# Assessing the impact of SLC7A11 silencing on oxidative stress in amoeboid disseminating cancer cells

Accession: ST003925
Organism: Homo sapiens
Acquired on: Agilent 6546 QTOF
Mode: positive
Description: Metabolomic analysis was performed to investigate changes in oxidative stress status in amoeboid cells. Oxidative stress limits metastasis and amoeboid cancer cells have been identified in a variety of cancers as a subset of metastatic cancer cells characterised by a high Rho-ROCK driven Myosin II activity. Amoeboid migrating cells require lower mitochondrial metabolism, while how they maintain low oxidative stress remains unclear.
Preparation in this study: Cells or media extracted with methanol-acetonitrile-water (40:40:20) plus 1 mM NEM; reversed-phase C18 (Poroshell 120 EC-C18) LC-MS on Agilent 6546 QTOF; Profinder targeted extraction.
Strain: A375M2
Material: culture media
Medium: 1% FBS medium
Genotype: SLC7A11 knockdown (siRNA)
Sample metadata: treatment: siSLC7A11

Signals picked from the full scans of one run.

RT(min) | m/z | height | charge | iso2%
9.21 | 472.153 | 3.5e4 | 1 | 24
9.21 | 390.156 | 2.2e4 | 1 | -
9.21 | 664.092 | 2.2e4 | 1 | -
9.21 | 631.186 | 2.0e4 | 1 | -
9.21 | 363.159 | 1.3e4 | 1 | -
9.21 | 653.163 | 8.9e3 | 1 | -
9.21 | 323.121 | 8.2e3 | - | -
9.21 | 845.094 | 7.4e3 | - | -
9.21 | 510.111 | 6.3e3 | 1 | -
9.21 | 702.039 | 6.0e3 | 1 | -
9.21 | 504.102 | 5.6e3 | - | -
9.22 | 102.090 | 9.2e3 | - | -
9.24 | 794.248 | 1.5e4 | 1 | -
9.24 | 374.912 | 7.8e3 | - | -
9.24 | 527.049 | 7.7e3 | - | -
9.26 | 651.192 | 3.4e4 | 1 | 9
9.26 | 827.154 | 3.0e4 | 1 | 16
9.26 | 105.044 | 3.0e4 | 1 | -
9.26 | 635.223 | 3.0e4 | 1 | 11
9.26 | 279.131 | 2.9e4 | 1 | -
9.26 | 146.059 | 2.7e4 | 1 | -
9.26 | 108.055 | 2.5e4 | - | -
9.26 | 106.064 | 2.2e4 | - | -
9.26 | 345.074 | 2.1e4 | - | -
9.26 | 118.064 | 2.0e4 | - | -
9.26 | 696.997 | 2.0e4 | 1 | -
9.26 | 162.090 | 1.9e4 | 1 | -
9.26 | 121.064 | 1.8e4 | - | -
9.26 | 103.053 | 1.7e4 | - | -
9.26 | 505.058 | 1.6e4 | - | -
9.26 | 957.310 | 1.4e4 | - | -
9.26 | 118.040 | 1.3e4 | - | -
9.26 | 143.080 | 1.2e4 | - | -
9.26 | 849.130 | 1.1e4 | 1 | 32
9.26 | 193.093 | 1.1e4 | - | -
9.26 | 137.058 | 1.0e4 | - | -
9.26 | 208.095 | 1.0e4 | - | -
9.26 | 233.126 | 9.9e3 | - | -
9.26 | 391.078 | 9.0e3 | - | -
9.26 | 865.101 | 7.3e3 | - | -
9.26 | 1171.226 | 7.3e3 | - | -
9.26 | 507.049 | 7.2e3 | - | -
9.26 | 811.176 | 6.8e3 | 1 | 62
9.26 | 289.116 | 6.7e3 | - | -
9.26 | 1041.061 | 6.3e3 | - | -
9.26 | 113.070 | 6.0e3 | - | -
9.26 | 1025.092 | 5.8e3 | 1 | -
9.27 | 289.173 | 3.5e4 | 1 | -
9.27 | 243.168 | 3.2e4 | - | -
9.27 | 188.069 | 2.3e4 | - | -
9.27 | 543.015 | 1.3e4 | 1 | -
9.27 | 174.021 | 1.1e4 | - | -
9.27 | 117.056 | 1.1e4 | - | -
9.27 | 133.051 | 1.0e4 | - | -
9.27 | 372.173 | 9.6e3 | 1 | -
9.27 | 375.101 | 9.1e3 | - | -
9.27 | 558.982 | 9.0e3 | - | -
9.27 | 718.977 | 8.7e3 | - | -
9.27 | 471.349 | 7.4e3 | - | -
9.27 | 657.206 | 6.9e3 | 1 | -
9.27 | 116.048 | 6.2e3 | - | -
9.27 | 109.064 | 6.1e3 | - | -
9.27 | 734.943 | 5.9e3 | - | -
9.29 | 422.138 | 1.3e4 | - | -
9.29 | 305.111 | 9.7e3 | - | -
9.29 | 229.153 | 8.4e3 | - | -
9.29 | 457.261 | 7.8e3 | - | -
9.29 | 202.106 | 7.4e3 | - | -
9.29 | 197.088 | 7.3e3 | - | -
9.29 | 259.106 | 6.4e3 | - | -
9.31 | 599.385 | 5.7e3 | 2 | -
9.32 | 168.050 | 1.4e4 | - | -
9.32 | 363.988 | 8.3e3 | - | -
9.32 | 181.095 | 6.9e3 | - | -
9.34 | 347.050 | 3.7e4 | - | -
9.34 | 281.078 | 2.4e4 | - | -
9.34 | 309.103 | 2.0e4 | - | -
9.34 | 512.088 | 1.5e4 | - | -
9.34 | 385.970 | 1.4e4 | - | -
9.34 | 506.071 | 1.4e4 | 1 | -
9.34 | 538.977 | 1.4e4 | - | -
9.34 | 341.996 | 1.4e4 | 1 | -
9.34 | 468.125 | 1.4e4 | 1 | -
9.34 | 544.992 | 1.2e4 | - | -
9.34 | 363.978 | 1.2e4 | - | -
9.34 | 490.095 | 1.0e4 | - | -
9.34 | 124.060 | 1.0e4 | - | -
9.34 | 145.067 | 9.8e3 | - | -
9.34 | 112.977 | 9.8e3 | - | -
9.34 | 496.110 | 9.6e3 | - | -
9.34 | 501.030 | 9.4e3 | - | -
9.34 | 329.061 | 8.7e3 | - | -
9.34 | 677.126 | 8.3e3 | - | -
9.34 | 407.953 | 7.5e3 | - | -
9.34 | 577.897 | 7.3e3 | - | -
9.34 | 736.920 | 6.5e3 | - | -
9.34 | 227.137 | 6.5e3 | - | -
9.34 | 682.033 | 6.3e3 | - | -
9.34 | 571.883 | 6.0e3 | - | -
9.34 | 452.147 | 5.7e3 | - | -
9.34 | 533.936 | 5.7e3 | - | -
9.36 | 122.044 | 3.6e4 | - | -
9.36 | 395.920 | 2.9e4 | 1 | -
9.36 | 331.072 | 1.9e4 | 1 | -
9.36 | 401.937 | 1.6e4 | - | -
9.36 | 518.105 | 1.6e4 | - | -
9.36 | 242.915 | 1.3e4 | - | -
9.36 | 523.005 | 1.2e4 | - | -
9.36 | 144.038 | 1.2e4 | - | -
9.36 | 253.061 | 1.0e4 | - | -
9.36 | 566.974 | 8.6e3 | - | -
9.36 | 265.101 | 8.1e3 | - | -
9.36 | 555.916 | 7.8e3 | - | -
9.36 | 714.939 | 7.8e3 | - | -
9.36 | 204.001 | 7.2e3 | - | -
9.36 | 331.085 | 7.0e3 | - | -
9.36 | 155.153 | 6.9e3 | - | -
9.36 | 365.966 | 6.2e3 | - | -
9.36 | 212.039 | 6.1e3 | - | -
9.39 | 316.209 | 1.8e4 | - | -
9.39 | 109.942 | 5.8e3 | - | -
9.41 | 176.970 | 2.6e4 | - | -
9.41 | 114.090 | 2.3e4 | - | -
9.41 | 214.926 | 1.0e4 | - | -
9.41 | 425.210 | 8.9e3 | - | -
9.41 | 126.935 | 6.7e3 | - | -
9.42 | 406.169 | 2.7e4 | - | -
9.42 | 243.085 | 2.4e4 | - | -
9.42 | 591.051 | 7.0e3 | - | -
9.42 | 117.930 | 5.8e3 | - | -
9.44 | 187.095 | 4.0e4 | - | -
9.44 | 558.982 | 1.4e4 | - | -
9.44 | 249.155 | 1.3e4 | - | -
9.44 | 341.111 | 8.0e3 | - | -
9.44 | 734.942 | 7.1e3 | - | -
9.44 | 413.059 | 5.7e3 | - | -
9.46 | 345.075 | 4.1e4 | 1 | 6
9.46 | 407.185 | 1.6e4 | - | -
9.46 | 391.078 | 1.1e4 | - | -
9.46 | 300.152 | 8.0e3 | - | -
9.46 | 566.841 | 6.4e3 | - | -
9.46 | 374.902 | 6.1e3 | - | -
9.47 | 289.173 | 3.4e4 | - | -
9.47 | 146.059 | 2.1e4 | 1 | -
9.47 | 543.015 | 1.7e4 | 1 | -
9.47 | 322.135 | 1.5e4 | - | -
9.47 | 188.069 | 1.4e4 | - | -
9.47 | 301.083 | 8.1e3 | - | -
9.47 | 137.058 | 7.6e3 | - | -
9.47 | 160.074 | 6.6e3 | - | -
9.49 | 827.154 | 3.4e4 | 1 | 16
9.49 | 106.064 | 3.1e4 | - | -
9.49 | 105.044 | 2.9e4 | 1 | -
9.49 | 108.055 | 2.9e4 | - | -
9.49 | 696.997 | 2.5e4 | 1 | -
9.49 | 279.131 | 2.2e4 | 1 | 14
9.49 | 162.090 | 2.2e4 | - | -
9.49 | 657.207 | 2.0e4 | 1 | -
9.49 | 118.064 | 2.0e4 | 1 | -
9.49 | 121.064 | 1.6e4 | - | -
9.49 | 505.058 | 1.6e4 | 1 | 46
9.49 | 118.040 | 1.5e4 | - | -
9.49 | 375.100 | 1.4e4 | 1 | 19
9.49 | 849.131 | 1.3e4 | 1 | 22
9.49 | 372.119 | 1.3e4 | - | -
9.49 | 117.056 | 1.2e4 | - | -
9.49 | 145.064 | 9.7e3 | - | -
9.49 | 233.127 | 9.3e3 | - | -
9.49 | 865.101 | 8.8e3 | 1 | -
9.49 | 1041.062 | 8.3e3 | - | -
9.49 | 116.048 | 8.1e3 | - | -
9.49 | 718.975 | 7.5e3 | - | -
9.49 | 251.100 | 7.3e3 | - | -
9.49 | 1171.221 | 6.1e3 | - | -
9.49 | 208.095 | 6.0e3 | - | -
9.49 | 1025.092 | 5.9e3 | - | -
9.49 | 202.106 | 5.7e3 | - | -
9.51 | 957.310 | 2.3e4 | 1 | 19
9.51 | 696.531 | 1.5e4 | 1 | -
9.51 | 130.158 | 1.3e4 | - | -
9.51 | 133.051 | 1.2e4 | - | -
9.51 | 527.049 | 1.0e4 | - | -
9.51 | 613.245 | 8.9e3 | - | -
9.51 | 673.174 | 6.4e3 | - | -
9.51 | 811.178 | 6.0e3 | - | -
9.51 | 152.996 | 5.7e3 | - | -
9.52 | 763.159 | 1.9e4 | 1 | -
9.52 | 571.220 | 1.9e4 | 1 | -
9.52 | 593.212 | 1.7e4 | 1 | -
9.52 | 113.070 | 1.5e4 | - | -
9.52 | 893.316 | 1.4e4 | 1 | -
9.52 | 290.100 | 1.3e4 | - | -
9.52 | 244.094 | 7.9e3 | - | -
9.52 | 291.092 | 7.8e3 | - | -
9.52 | 367.063 | 5.9e3 | - | -
9.52 | 320.119 | 5.7e3 | - | -
9.54 | 141.064 | 2.9e4 | - | -
9.54 | 144.100 | 1.7e4 | - | -
9.54 | 829.322 | 1.6e4 | 1 | -
9.54 | 101.070 | 1.5e4 | - | -
9.54 | 857.317 | 1.4e4 | 1 | -
9.54 | 615.195 | 1.0e4 | - | -
9.54 | 609.179 | 9.7e3 | - | -
9.54 | 195.111 | 8.8e3 | - | -
9.54 | 197.378 | 7.8e3 | - | -
9.54 | 453.205 | 7.4e3 | - | -
9.54 | 115.085 | 7.3e3 | - | -
9.54 | 152.069 | 7.2e3 | - | -
9.54 | 785.137 | 7.0e3 | - | -
9.54 | 108.080 | 7.0e3 | - | -
9.54 | 267.063 | 6.8e3 | - | -
9.54 | 432.276 | 6.0e3 | - | -
9.54 | 851.300 | 6.0e3 | - | -
9.56 | 215.137 | 3.6e4 | 1 | -
9.56 | 124.074 | 3.6e4 | 1 | -
9.56 | 303.069 | 2.3e4 | - | -
9.56 | 545.185 | 2.0e4 | 1 | -
9.56 | 765.327 | 2.0e4 | - | -
9.56 | 507.226 | 1.9e4 | 1 | -
9.56 | 179.116 | 1.8e4 | - | -
9.56 | 809.293 | 1.6e4 | - | -
9.56 | 699.165 | 1.6e4 | 1 | -
9.56 | 311.106 | 1.4e4 | 1 | -
9.56 | 197.362 | 1.1e4 | - | -
9.56 | 787.308 | 1.1e4 | - | -
9.56 | 327.083 | 9.4e3 | - | -
9.56 | 721.144 | 8.9e3 | - | -
9.56 | 619.170 | 8.7e3 | - | -
9.56 | 861.291 | 8.6e3 | - | -
9.56 | 197.396 | 6.7e3 | - | -
9.56 | 162.049 | 5.7e3 | - | -
9.57 | 825.296 | 4.0e4 | 1 | -
9.57 | 555.175 | 3.8e4 | 1 | 12
9.57 | 169.095 | 3.3e4 | 1 | -
9.57 | 110.059 | 2.4e4 | - | -
9.57 | 155.080 | 2.3e4 | - | -
9.57 | 561.190 | 2.3e4 | - | -
9.57 | 815.308 | 1.9e4 | - | -
9.57 | 479.022 | 1.8e4 | - | -
9.57 | 731.136 | 1.6e4 | 1 | -
9.57 | 797.299 | 1.5e4 | 1 | -
9.57 | 841.263 | 1.5e4 | 1 | -
9.57 | 555.218 | 1.4e4 | - | -
9.57 | 577.156 | 1.3e4 | - | -
9.57 | 633.003 | 1.0e4 | - | -
9.57 | 819.279 | 9.8e3 | - | -
9.57 | 128.069 | 9.6e3 | - | -
9.57 | 441.063 | 9.3e3 | - | -
9.57 | 494.988 | 8.5e3 | - | -
9.57 | 1105.369 | 6.0e3 | - | -
9.57 | 153.101 | 5.5e3 | - | -
9.59 | 247.109 | 3.7e4 | 1 | -
9.59 | 583.173 | 3.0e4 | 1 | -
9.59 | 202.051 | 2.9e4 | - | -
9.59 | 199.106 | 2.3e4 | - | -
9.59 | 847.279 | 1.6e4 | - | -
9.59 | 587.146 | 1.3e4 | - | -
9.59 | 857.265 | 1.2e4 | 1 | -
9.59 | 473.035 | 1.1e4 | - | -
9.59 | 153.064 | 1.0e4 | - | -
9.59 | 207.042 | 9.6e3 | - | -
9.59 | 615.144 | 9.0e3 | - | -
9.59 | 763.107 | 8.7e3 | - | -
9.59 | 753.111 | 8.1e3 | - | -
9.59 | 879.252 | 7.6e3 | - | -
9.59 | 359.055 | 6.9e3 | - | -
9.59 | 110.974 | 6.8e3 | - | -
9.59 | 335.041 | 6.5e3 | - | -
9.59 | 571.172 | 6.3e3 | - | -
9.59 | 104.999 | 6.1e3 | - | -
9.59 | 108.043 | 5.9e3 | - | -
9.59 | 851.252 | 5.7e3 | - | -
9.61 | 139.085 | 2.0e4 | - | -
9.61 | 313.050 | 1.8e4 | - | -
9.61 | 510.992 | 1.5e4 | - | -
9.61 | 176.072 | 1.3e4 | - | -
9.61 | 333.136 | 1.1e4 | - | -
9.61 | 664.974 | 1.1e4 | - | -
9.61 | 199.069 | 9.9e3 | - | -
9.61 | 526.959 | 7.5e3 | - | -
9.61 | 686.954 | 6.7e3 | - | -
9.61 | 558.181 | 6.2e3 | - | -
9.61 | 532.976 | 6.1e3 | - | -
9.62 | 611.481 | 1.9e4 | 1 | -
9.62 | 422.138 | 1.8e4 | 1 | 19
9.62 | 340.256 | 1.3e4 | - | -
9.62 | 194.116 | 1.0e4 | - | -
9.64 | 216.121 | 3.1e4 | 1 | -
9.64 | 170.116 | 1.4e4 | - | -
9.64 | 669.484 | 1.2e4 | - | -
9.64 | 633.462 | 7.1e3 | - | -
9.66 | 102.925 | 2.8e4 | - | -
9.66 | 266.136 | 1.9e4 | 1 | -
9.66 | 246.932 | 7.6e3 | - | -
9.67 | 236.898 | 3.5e4 | - | -
9.67 | 451.211 | 1.5e4 | 1 | -
9.67 | 147.090 | 1.3e4 | - | -
9.67 | 258.880 | 8.1e3 | - | -
9.67 | 450.807 | 6.8e3 | - | -
9.69 | 298.868 | 1.3e4 | - | -
9.69 | 214.926 | 1.3e4 | - | -
9.69 | 117.930 | 1.1e4 | - | -
9.69 | 492.192 | 1.1e4 | - | -
9.69 | 304.885 | 6.1e3 | - | -
9.71 | 136.930 | 7.0e3 | - | -
9.72 | 196.035 | 7.8e3 | - | -
9.72 | 594.361 | 7.3e3 | 2 | -
9.72 | 413.248 | 5.6e3 | - | -
9.74 | 198.939 | 1.9e4 | - | -
9.74 | 187.095 | 1.2e4 | - | -
9.74 | 476.302 | 1.1e4 | - | -
9.74 | 218.937 | 7.5e3 | - | -
9.74 | 118.121 | 6.2e3 | - | -
9.76 | 528.197 | 1.6e4 | - | -
9.77 | 240.121 | 2.6e4 | - | -
9.77 | 213.071 | 8.5e3 | - | -
9.77 | 375.061 | 6.7e3 | - | -
9.77 | 555.219 | 6.1e3 | - | -
9.77 | 194.115 | 5.7e3 | - | -
9.79 | 316.977 | 1.4e4 | - | -
9.79 | 239.965 | 7.3e3 | - | -
9.79 | 235.073 | 6.6e3 | - | -
9.81 | 169.074 | 1.6e4 | - | -
9.81 | 245.057 | 1.5e4 | - | -
9.81 | 180.928 | 1.5e4 | 1 | 20
9.81 | 322.993 | 1.4e4 | 1 | -
9.81 | 247.073 | 1.2e4 | - | -
9.81 | 201.067 | 1.0e4 | - | -
9.81 | 196.915 | 1.0e4 | - | -
9.81 | 199.052 | 1.0e4 | - | -
9.81 | 140.949 | 8.0e3 | - | -
9.81 | 118.946 | 5.7e3 | - | -
9.82 | 619.410 | 1.2e4 | 1 | -
9.82 | 109.942 | 8.4e3 | - | -
9.82 | 535.086 | 6.6e3 | - | -
9.84 | 215.124 | 2.5e4 | 1 | -
9.86 | 385.241 | 3.2e4 | - | -
9.86 | 116.940 | 2.4e4 | - | -
9.86 | 209.126 | 8.6e3 | - | -
9.87 | 176.970 | 3.7e4 | - | -
9.87 | 495.236 | 1.1e4 | - | -
9.89 | 300.214 | 1.2e4 | 1 | -
9.89 | 218.888 | 9.4e3 | - | -
9.89 | 252.863 | 9.0e3 | - | -
9.91 | 239.123 | 1.5e4 | - | -
9.91 | 413.246 | 8.2e3 | - | -
9.91 | 520.329 | 7.9e3 | 1 | -
9.91 | 343.127 | 6.6e3 | - | -
9.92 | 334.219 | 1.6e4 | - | -
9.92 | 422.101 | 1.6e4 | 1 | -
9.92 | 237.002 | 5.8e3 | - | -
9.94 | 245.057 | 2.8e4 | - | -
9.94 | 247.072 | 2.3e4 | - | -
9.94 | 201.067 | 2.3e4 | - | -
9.94 | 199.052 | 1.8e4 | - | -
9.94 | 309.127 | 7.6e3 | - | -
9.94 | 419.150 | 6.9e3 | - | -
9.94 | 281.094 | 6.6e3 | - | -
9.94 | 557.066 | 5.9e3 | - | -
9.94 | 551.052 | 5.7e3 | - | -
9.96 | 366.959 | 3.0e4 | - | -
9.96 | 428.825 | 1.6e4 | - | -
9.96 | 126.935 | 1.2e4 | - | -
9.96 | 109.049 | 9.1e3 | - | -
9.96 | 397.168 | 8.9e3 | - | -
9.96 | 265.113 | 7.9e3 | - | -
9.96 | 478.132 | 6.8e3 | - | -
9.96 | 100.020 | 6.7e3 | - | -
9.96 | 242.031 | 6.4e3 | - | -
9.96 | 505.138 | 6.0e3 | - | -
9.97 | 125.026 | 2.9e4 | - | -
9.97 | 473.103 | 2.6e4 | 1 | -
9.97 | 382.925 | 1.9e4 | 1 | -
9.97 | 157.016 | 1.6e4 | - | -
9.97 | 169.016 | 1.3e4 | - | -
9.97 | 388.941 | 1.3e4 | - | -
9.97 | 327.076 | 9.9e3 | - | -
9.97 | 625.147 | 8.6e3 | - | -
9.97 | 420.173 | 8.2e3 | - | -
9.97 | 467.087 | 7.4e3 | - | -
9.97 | 479.121 | 5.6e3 | - | -
9.97 | 305.082 | 5.6e3 | - | -
9.99 | 147.111 | 1.8e4 | - | -
9.99 | 203.080 | 1.1e4 | - | -
9.99 | 284.108 | 8.8e3 | - | -
9.99 | 360.120 | 6.4e3 | - | -
9.99 | 695.115 | 6.3e3 | - | -
9.99 | 116.069 | 5.8e3 | - | -
9.99 | 769.181 | 5.7e3 | - | -
10.01 | 385.241 | 4.1e4 | 1 | -
10.01 | 160.041 | 4.0e4 | 1 | -
10.01 | 322.173 | 2.5e4 | 1 | -
10.01 | 114.036 | 2.5e4 | - | -
10.01 | 130.085 | 2.2e4 | - | -
10.01 | 509.214 | 1.5e4 | 1 | -
10.01 | 217.063 | 1.4e4 | - | -
10.01 | 532.976 | 1.3e4 | - | -
10.01 | 210.042 | 1.2e4 | - | -
10.01 | 204.132 | 1.1e4 | - | -
10.01 | 393.973 | 8.0e3 | - | -
